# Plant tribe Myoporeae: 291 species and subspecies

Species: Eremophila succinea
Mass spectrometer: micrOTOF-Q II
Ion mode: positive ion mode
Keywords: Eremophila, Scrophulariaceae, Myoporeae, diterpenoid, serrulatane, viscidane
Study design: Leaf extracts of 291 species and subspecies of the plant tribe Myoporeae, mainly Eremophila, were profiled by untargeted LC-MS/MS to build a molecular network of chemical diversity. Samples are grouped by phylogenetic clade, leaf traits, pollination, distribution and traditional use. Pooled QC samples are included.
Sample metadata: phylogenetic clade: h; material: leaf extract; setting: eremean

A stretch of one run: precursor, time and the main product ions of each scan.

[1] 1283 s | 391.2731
69.070 10
83.084 12
97.101 8
123.044 25
133.064 8
149.022 13
149.060 14
163.075 23
167.034 32
177.055 13
177.089 7
373.274 29
376.261 100
377.257 8

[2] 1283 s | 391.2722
69.070 13
71.085 10
123.043 37
149.022 14
149.057 17
163.077 34
167.034 47
177.056 11
177.090 10
191.067 12
373.278 30
374.276 15
376.257 100
377.262 8

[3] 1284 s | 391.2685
83.085 12
123.044 30
133.061 12
149.021 19
149.056 19
163.076 37
167.035 39
175.074 11
177.062 17
345.275 14
373.280 44
374.266 12
376.259 100
377.268 13

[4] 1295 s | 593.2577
246.207 32
281.185 48
305.243 40
335.259 50
469.347 30
493.437 30
519.195 30
533.257 100

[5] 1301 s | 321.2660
57.070 8
58.073 5
69.078 6
71.086 80
85.102 65
99.115 5
100.123 5
111.044 100

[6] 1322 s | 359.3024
67.053 22
69.070 12
71.084 100
81.072 27
83.085 23
85.100 67
95.085 58
97.099 30
99.116 23
109.101 41
111.120 19
123.116 25
267.264 19
341.309 14

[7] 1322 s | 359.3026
67.053 19
69.068 17
71.085 100
81.071 29
83.085 32
85.102 81
95.085 80
97.101 40
99.119 12
109.101 38
111.118 20
123.117 16
267.266 24
341.302 20

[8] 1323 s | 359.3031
67.055 24
71.085 100
81.069 49
83.085 26
85.101 81
95.085 99
97.102 44
99.116 16
109.102 26
111.118 22
123.119 18
137.134 11
267.268 26
341.301 23

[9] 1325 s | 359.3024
67.054 20
69.070 17
71.085 91
81.069 44
83.085 33
85.102 100
95.086 86
97.102 32
99.116 25
109.100 47
123.115 24
267.265 27
285.274 14
341.301 18

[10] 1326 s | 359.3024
67.054 30
69.069 24
71.086 100
81.070 54
83.084 37
85.102 77
95.085 85
97.099 28
99.117 16
109.101 52
111.117 16
123.119 24
267.274 16
341.301 23

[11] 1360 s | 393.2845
123.049 5
163.072 4
167.033 3
189.091 2
203.151 3
302.199 3
375.290 16
376.260 100
377.263 23
377.391 5
378.237 5

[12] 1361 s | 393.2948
123.045 7
161.060 4
165.086 3
175.082 3
177.096 3
292.180 3
358.255 3
375.288 16
376.259 100
377.265 22
377.343 5
378.263 5
